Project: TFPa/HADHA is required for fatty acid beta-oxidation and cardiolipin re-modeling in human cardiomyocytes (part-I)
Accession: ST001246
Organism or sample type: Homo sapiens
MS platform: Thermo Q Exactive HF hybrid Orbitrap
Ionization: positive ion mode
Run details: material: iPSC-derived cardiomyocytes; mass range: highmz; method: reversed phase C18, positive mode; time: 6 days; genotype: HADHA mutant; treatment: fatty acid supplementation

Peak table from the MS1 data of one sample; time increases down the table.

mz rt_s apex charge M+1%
1468.5451 739 3.4e4 - -
1219.1531 739 5.8e4 1 88
1397.3000 740 4.9e4 1 111
1411.2138 740 4.1e4 1 96
1331.2758 740 3.7e4 1 100
1223.8369 740 3.7e4 1 77
1330.1209 740 5.9e4 - -
1440.2393 740 7.8e4 1 101
1535.4393 741 3.2e5 1 122
1328.1140 741 1.2e5 1 97
1225.8364 741 4.8e4 - -
1442.3293 741 3.5e4 1 61
1538.4494 741 9.5e4 1 28
1260.0898 743 4.1e4 1 87
1603.5032 744 4.5e4 1 139
1373.2117 746 8.0e4 1 107
1735.5304 748 4.2e4 1 123
1709.5148 749 6.2e4 1 128
1527.4340 749 3.6e4 1 99
1358.2700 751 3.6e4 1 97
1595.4974 751 7.8e4 - -
1596.5009 752 9.9e4 1 67
1663.5601 754 3.3e4 - -
1664.5635 754 4.3e4 1 70
1501.3465 755 2.0e5 1 118
1506.3002 755 7.8e4 1 130
1236.7447 762 3.5e4 1 32
